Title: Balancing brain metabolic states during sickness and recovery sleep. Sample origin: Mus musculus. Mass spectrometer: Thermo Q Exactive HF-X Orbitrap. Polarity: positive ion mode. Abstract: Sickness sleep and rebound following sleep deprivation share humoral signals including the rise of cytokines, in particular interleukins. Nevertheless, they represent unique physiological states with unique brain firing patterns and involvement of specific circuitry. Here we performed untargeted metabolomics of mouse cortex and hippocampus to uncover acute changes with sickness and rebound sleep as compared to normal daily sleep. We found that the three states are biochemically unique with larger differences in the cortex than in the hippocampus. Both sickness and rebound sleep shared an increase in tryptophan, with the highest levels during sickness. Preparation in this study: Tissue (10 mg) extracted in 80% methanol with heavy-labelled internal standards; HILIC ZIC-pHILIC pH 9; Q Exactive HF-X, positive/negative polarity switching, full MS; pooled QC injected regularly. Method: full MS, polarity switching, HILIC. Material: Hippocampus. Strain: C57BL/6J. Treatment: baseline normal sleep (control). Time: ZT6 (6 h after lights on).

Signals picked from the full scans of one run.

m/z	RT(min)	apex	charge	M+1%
146.5587	8.94	1.3e6	-	-
259.1129	8.94	1.1e6	-	-
73.7897	8.94	7.2e5	-	-
291.0639	8.96	2.8e6	-	-
329.0044	8.96	5.5e5	-	-
308.0458	8.98	2.7e6	-	-
245.0587	8.98	1.4e6	-	-
454.1593	8.98	1.3e6	-	-
290.0801	8.98	1.2e6	-	-
101.0601	8.98	5.8e5	-	-
84.0502	9.00	2.1e6	-	-
147.5963	9.02	2.2e6	-	-
146.5590	9.02	2.1e6	-	-
358.1634	9.02	1.8e6	-	-
129.6195	9.02	9.3e5	-	-
516.4251	9.02	4.9e5	-	-
330.0723	9.04	3.3e6	-	-
112.0392	9.04	1.2e6	-	-
130.4822	9.04	9.6e5	-	-
247.1661	9.04	8.1e5	-	-
147.0870	9.05	3.3e6	-	-
210.1334	9.05	9.5e5	-	-
147.0662	9.07	2.7e6	-	-
156.1383	9.07	7.6e5	-	-
172.0602	9.07	6.8e5	-	-
346.0462	9.07	6.8e5	-	-
130.0626	9.09	2.8e6	-	-
169.0581	9.09	2.6e6	-	-
85.0283	9.09	2.0e6	-	-
154.0740	9.11	5.6e6	-	-
149.0573	9.11	4.2e6	-	-
131.0337	9.11	2.3e6	-	-
84.0506	9.11	1.5e6	-	-
190.1183	9.11	1.3e6	-	-
85.0413	9.11	1.1e6	-	-
425.0434	9.11	1.1e6	-	-
89.0548	9.11	1.1e6	-	-
147.5376	9.11	1.0e6	-	-
148.5855	9.11	9.7e5	-	-
74.0599	9.11	5.2e5	-	-
82.0650	9.13	2.9e6	-	-
105.0674	9.13	2.9e6	-	-
367.1491	9.13	1.4e6	-	-
351.0326	9.13	8.2e5	-	-
360.1493	9.13	4.9e5	-	-
148.0654	9.15	3.3e6	-	-
148.0541	9.15	2.6e6	-	-
68.0494	9.15	2.5e6	-	-
170.0421	9.15	1.8e6	-	-
295.1129	9.15	1.7e6	-	-
103.7623	9.15	5.6e5	-	-
107.0603	9.15	4.7e5	-	-
80.0493	9.17	5.0e6	-	-
128.0704	9.17	2.2e6	-	-
148.0664	9.17	1.8e6	-	-
87.0373	9.17	1.5e6	-	-
207.1336	9.17	1.2e6	-	-
87.0508	9.17	8.8e5	-	-
251.1234	9.17	8.6e5	-	-
146.1028	9.17	8.6e5	-	-
87.0569	9.17	5.7e5	-	-
315.1577	9.18	2.8e6	-	-
768.1209	9.18	1.7e6	-	-
87.0503	9.18	1.4e6	-	-
87.0377	9.18	9.6e5	-	-
90.0549	9.20	5.9e6	-	-
491.1559	9.20	8.4e5	-	-
184.0537	9.22	6.3e6	1	8
326.0214	9.22	3.8e6	-	-
184.0808	9.22	2.1e6	-	-
206.0550	9.22	2.0e6	-	-
427.1051	9.22	1.1e6	-	-
86.0538	9.22	9.8e5	-	-
222.0287	9.22	7.3e5	-	-
470.1434	9.22	6.8e5	-	-
104.0725	9.24	5.2e6	-	-
86.0963	9.24	3.0e6	-	-
104.0753	9.24	2.8e6	-	-
491.0765	9.24	7.9e5	-	-
184.8013	9.24	7.0e5	-	-
276.1953	9.24	3.6e5	-	-
395.1603	9.26	1.4e6	-	-
104.1068	9.26	7.5e5	-	-
124.9997	9.28	6.4e6	-	-
279.1181	9.28	3.5e6	-	-
176.0481	9.28	2.7e6	1	15
423.0737	9.28	1.9e6	-	-
245.1128	9.28	8.4e5	-	-
156.0418	9.28	8.2e5	-	-
129.1102	9.28	3.9e5	-	-
399.1284	9.30	3.0e6	-	-
176.0611	9.30	2.6e6	-	-
184.0584	9.30	1.9e6	-	-
184.0628	9.30	1.8e6	-	-
184.0859	9.30	1.5e6	-	-
160.0489	9.30	1.1e6	-	-
359.1205	9.30	6.3e5	-	-
183.3487	9.30	4.5e5	-	-
351.1026	9.31	2.4e6	-	-
184.0654	9.31	1.9e6	-	-
323.1078	9.31	8.9e5	-	-
242.0592	9.31	5.1e5	-	-
184.0359	9.31	4.8e5	-	-
310.1126	9.31	4.4e5	-	-
180.0686	9.33	6.4e6	-	-
70.0287	9.33	3.4e6	-	-
144.0654	9.33	3.1e6	-	-
184.0668	9.33	2.5e6	-	-
134.0565	9.33	2.2e6	-	-
455.0638	9.33	1.7e6	-	-
439.1040	9.33	1.5e6	-	-
184.0877	9.33	1.2e6	-	-
345.1052	9.33	9.5e5	-	-
194.1175	9.33	7.8e5	-	-
88.0324	9.33	6.5e5	-	-
358.0111	9.33	4.7e5	-	-
149.1171	9.33	3.6e5	-	-
198.0523	9.35	3.2e6	-	-
89.0425	9.35	2.3e6	-	-
138.0581	9.35	1.7e6	-	-
116.0705	9.35	9.9e5	-	-
175.0714	9.35	7.9e5	-	-
98.0599	9.35	7.9e5	-	-
327.2524	9.35	6.7e5	-	-
438.1078	9.35	6.6e5	-	-
172.1160	9.35	3.6e5	-	-
110.0569	9.37	5.6e6	-	-
251.0870	9.37	5.5e6	1	10
83.0603	9.37	2.1e6	-	-
135.0417	9.37	1.5e6	-	-
193.0818	9.37	1.2e6	-	-
646.1738	9.37	9.6e5	-	-
320.0363	9.37	9.2e5	-	-
285.1045	9.37	8.3e5	-	-
254.0186	9.37	5.9e5	-	-
453.1000	9.37	5.7e5	-	-
111.0552	9.37	5.2e5	-	-
264.0471	9.37	4.2e5	-	-
161.0959	9.37	4.1e5	-	-
110.0712	9.39	5.0e6	-	-
98.0236	9.39	4.6e6	-	-
238.0447	9.39	4.2e6	-	-
87.0440	9.39	3.8e6	-	-
214.0110	9.39	2.0e6	-	-
373.0847	9.39	1.2e6	-	-
184.0639	9.39	1.1e6	-	-
158.0407	9.39	9.8e5	-	-
158.0497	9.39	8.9e5	-	-
228.1107	9.39	8.0e5	-	-
157.0607	9.39	8.0e5	-	-
106.0588	9.39	7.5e5	-	-
79.0429	9.39	7.1e5	-	-
314.1025	9.39	6.8e5	-	-
150.0760	9.39	6.5e5	-	-
175.3781	9.39	5.7e5	-	-
176.7364	9.39	5.5e5	-	-
294.0399	9.39	5.5e5	-	-
355.2836	9.39	5.4e5	-	-
427.1503	9.39	4.7e5	-	-
184.8015	9.39	3.4e5	-	-
134.0481	9.41	2.6e6	-	-
210.0871	9.41	1.4e6	-	-
309.1287	9.41	9.1e5	-	-
181.1083	9.41	8.1e5	-	-
252.1074	9.41	7.5e5	-	-
114.0605	9.41	6.3e5	-	-
463.1454	9.41	5.7e5	-	-
134.0517	9.41	5.4e5	-	-
171.1127	9.43	4.3e6	-	-
275.0521	9.43	1.3e6	-	-
168.0436	9.43	1.1e6	-	-
265.1767	9.43	6.2e5	-	-
330.0726	9.43	5.0e5	-	-
323.0015	9.43	4.8e5	-	-
89.0596	9.43	4.0e5	-	-
86.0600	9.44	3.7e6	-	-
184.0694	9.44	2.3e6	-	-
212.0883	9.44	6.5e5	-	-
340.0275	9.44	3.9e5	-	-
198.9530	9.44	3.9e5	-	-
388.0761	9.44	3.3e5	-	-
361.9777	9.44	3.0e5	-	-
396.0622	9.46	7.6e5	-	-
325.1059	9.46	6.3e5	-	-
212.0710	9.46	5.7e5	-	-
149.0596	9.46	4.9e5	-	-
111.0804	9.46	3.5e5	-	-
349.0731	9.46	3.0e5	-	-
306.0580	9.48	5.0e6	1	11
384.1144	9.48	2.8e6	1	14
164.0917	9.48	1.3e6	-	-
353.0199	9.48	7.2e5	-	-
164.0846	9.48	6.6e5	-	-
384.0351	9.48	3.8e5	-	-
416.0531	9.48	3.3e5	-	-
115.0695	9.48	2.9e5	-	-
195.0028	9.50	2.5e6	-	-
278.0632	9.50	1.8e6	-	-
249.0632	9.50	1.4e6	-	-
250.9979	9.50	1.4e6	-	-
